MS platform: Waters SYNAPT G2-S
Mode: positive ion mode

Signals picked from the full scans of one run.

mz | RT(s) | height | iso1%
325.863 | 18 | 9.1e1 | -
199.180 | 23 | 2.3e2 | -
210.933 | 23 | 1.8e2 | -
124.037 | 34 | 2.6e3 | -
161.100 | 43 | 1.8e3 | -
185.042 | 46 | 2.4e3 | -
129.066 | 46 | 1.4e3 | -
188.091 | 46 | 8.0e2 | -
158.118 | 51 | 2.8e3 | -
225.086 | 51 | 1.7e3 | -
142.939 | 51 | 1.5e3 | -
112.039 | 51 | 1.4e3 | -
221.065 | 51 | 1.3e3 | -
350.143 | 51 | 7.9e2 | -
187.108 | 51 | 5.9e2 | -
231.098 | 55 | 2.5e3 | -
226.068 | 55 | 2.1e3 | -
312.116 | 55 | 2.1e3 | -
144.066 | 55 | 2.1e3 | -
124.076 | 55 | 1.9e3 | -
132.987 | 55 | 1.7e3 | -
286.072 | 55 | 1.7e3 | -
149.046 | 55 | 1.6e3 | -
196.061 | 55 | 1.1e3 | -
261.988 | 55 | 9.5e2 | -
186.076 | 55 | 7.5e2 | -
223.937 | 55 | 4.8e2 | -
165.066 | 59 | 2.5e3 | -
226.118 | 59 | 2.1e3 | -
182.067 | 59 | 2.0e3 | -
180.052 | 59 | 1.8e3 | -
186.022 | 59 | 1.6e3 | -
364.061 | 59 | 1.5e3 | -
230.981 | 59 | 1.4e3 | -
302.085 | 59 | 1.2e3 | -
469.105 | 59 | 1.1e3 | -
173.962 | 59 | 8.1e2 | -
111.008 | 59 | 5.9e2 | -
295.086 | 59 | 5.5e2 | -
184.058 | 63 | 1.9e3 | -
248.149 | 63 | 1.5e3 | -
224.066 | 63 | 1.2e3 | -
227.102 | 63 | 9.6e2 | -
418.131 | 63 | 8.2e2 | -
331.126 | 63 | 8.0e2 | -
168.981 | 63 | 7.5e2 | -
124.992 | 63 | 7.4e2 | -
238.093 | 63 | 4.9e2 | -
119.035 | 63 | 4.6e2 | -
389.131 | 66 | 2.5e3 | -
143.034 | 66 | 2.3e3 | -
213.123 | 66 | 1.8e3 | -
258.060 | 66 | 1.7e3 | -
288.143 | 66 | 1.4e3 | -
212.054 | 66 | 1.3e3 | -
349.138 | 66 | 1.2e3 | -
227.138 | 66 | 1.1e3 | -
172.097 | 66 | 9.5e2 | -
354.127 | 66 | 8.6e2 | -
332.112 | 66 | 7.8e2 | -
194.081 | 66 | 5.4e2 | -
220.061 | 66 | 5.1e2 | -
242.100 | 66 | 4.3e2 | -
212.089 | 66 | 3.8e2 | -
204.063 | 71 | 2.8e3 | -
112.051 | 71 | 2.5e3 | -
340.102 | 71 | 1.6e3 | -
169.097 | 71 | 1.3e3 | -
113.964 | 71 | 1.1e3 | -
261.145 | 71 | 1.1e3 | -
327.077 | 71 | 1.1e3 | -
378.138 | 71 | 7.1e2 | -
185.103 | 71 | 4.9e2 | -
199.108 | 75 | 2.2e3 | -
136.931 | 75 | 1.7e3 | -
149.071 | 75 | 1.1e3 | -
261.094 | 75 | 1.1e3 | -
195.912 | 75 | 8.8e2 | -
201.037 | 75 | 6.1e2 | -
156.138 | 79 | 2.2e3 | -
230.102 | 79 | 1.7e3 | -
180.102 | 79 | 1.6e3 | -
229.032 | 79 | 1.1e3 | -
217.016 | 79 | 1.1e3 | -
269.160 | 79 | 9.6e2 | -
164.108 | 79 | 7.9e2 | -
366.176 | 79 | 7.7e2 | -
215.102 | 79 | 6.9e2 | -
202.085 | 79 | 4.9e2 | -
126.972 | 79 | 4.1e2 | -
127.039 | 83 | 2.6e3 | -
190.016 | 83 | 2.2e3 | -
143.082 | 83 | 1.5e3 | -
104.071 | 83 | 1.3e3 | -
199.021 | 83 | 1.3e3 | -
185.042 | 83 | 1.1e3 | -
267.077 | 83 | 7.0e2 | -
171.063 | 83 | 5.8e2 | -
237.020 | 83 | 5.7e2 | -
115.070 | 83 | 3.6e2 | -
149.023 | 87 | 2.5e3 | -
410.075 | 87 | 1.5e3 | -
186.056 | 87 | 1.3e3 | -
668.171 | 87 | 5.6e2 | -
152.107 | 91 | 2.8e3 | -
148.039 | 91 | 1.8e3 | -
450.062 | 91 | 1.7e3 | -
112.076 | 91 | 1.7e3 | -
316.105 | 91 | 1.4e3 | -
167.032 | 91 | 1.3e3 | -
502.028 | 91 | 8.7e2 | -
360.098 | 91 | 5.7e2 | -
385.083 | 94 | 2.6e3 | -
145.050 | 94 | 2.4e3 | -
279.095 | 94 | 2.3e3 | -
182.025 | 94 | 2.2e3 | -
229.058 | 94 | 1.8e3 | -
155.082 | 94 | 1.7e3 | -
567.058 | 94 | 9.0e2 | -
234.059 | 94 | 8.1e2 | -
349.110 | 94 | 7.7e2 | -
185.070 | 94 | 4.5e2 | -
191.016 | 99 | 2.7e3 | -
293.094 | 99 | 2.7e3 | -
185.092 | 99 | 2.6e3 | -
280.063 | 99 | 2.5e3 | -
139.087 | 99 | 2.4e3 | -
222.045 | 99 | 2.3e3 | -
133.052 | 99 | 2.2e3 | -
304.063 | 99 | 2.1e3 | -
142.050 | 99 | 2.0e3 | -
237.032 | 99 | 1.9e3 | -
232.078 | 99 | 1.6e3 | -
190.032 | 99 | 1.4e3 | -
147.068 | 99 | 1.3e3 | -
201.042 | 99 | 8.8e2 | -
210.022 | 99 | 8.6e2 | -
289.118 | 107 | 2.3e3 | -
124.076 | 107 | 2.1e3 | -
128.053 | 107 | 1.8e3 | -
204.066 | 107 | 1.6e3 | -
220.096 | 111 | 2.6e3 | -
125.071 | 111 | 2.6e3 | -
263.101 | 111 | 2.4e3 | -
236.091 | 111 | 2.2e3 | -
135.044 | 111 | 2.2e3 | -
126.055 | 111 | 2.1e3 | -
255.082 | 111 | 2.1e3 | -
234.076 | 111 | 1.5e3 | -
225.074 | 111 | 1.4e3 | -
140.070 | 111 | 1.3e3 | -
215.139 | 111 | 1.3e3 | -
176.107 | 116 | 2.8e3 | -
254.101 | 116 | 2.7e3 | -
110.071 | 116 | 2.5e3 | -
224.128 | 116 | 2.3e3 | -
176.071 | 116 | 2.0e3 | -
174.091 | 116 | 1.9e3 | -
237.123 | 116 | 1.9e3 | -
279.090 | 120 | 2.2e3 | -
162.022 | 120 | 2.2e3 | -
178.087 | 120 | 1.9e3 | -
252.086 | 120 | 1.8e3 | -
224.091 | 120 | 1.4e3 | -
327.140 | 123 | 2.4e3 | -
355.100 | 123 | 1.9e3 | -
441.171 | 123 | 1.8e3 | -
227.125 | 123 | 1.8e3 | -
206.081 | 123 | 1.5e3 | -
379.099 | 128 | 2.0e3 | -
195.064 | 128 | 1.9e3 | -
227.139 | 128 | 1.9e3 | -
161.096 | 132 | 2.3e3 | -
149.096 | 132 | 2.1e3 | -
453.100 | 137 | 2.3e3 | -
183.101 | 145 | 2.8e3 | -
165.091 | 145 | 2.7e3 | -
157.102 | 145 | 2.4e3 | -
145.064 | 145 | 2.0e3 | -
229.104 | 145 | 1.7e3 | -
247.131 | 145 | 1.6e3 | -
367.195 | 149 | 2.8e3 | -
351.091 | 149 | 2.6e3 | -
207.138 | 149 | 2.5e3 | -
309.132 | 149 | 2.1e3 | -
191.143 | 149 | 8.3e2 | -
321.093 | 152 | 1.4e3 | -
343.137 | 152 | 1.3e3 | -
439.155 | 157 | 1.9e3 | -
231.100 | 157 | 1.3e3 | -
109.101 | 157 | 9.6e2 | -
137.096 | 161 | 1.9e3 | -
371.129 | 161 | 8.7e2 | -
453.171 | 161 | 6.2e2 | -
133.065 | 165 | 2.8e3 | -
373.146 | 165 | 2.1e3 | -
175.075 | 165 | 1.6e3 | -
195.087 | 165 | 8.7e2 | -
309.130 | 169 | 2.6e3 | -
263.087 | 169 | 2.2e3 | -
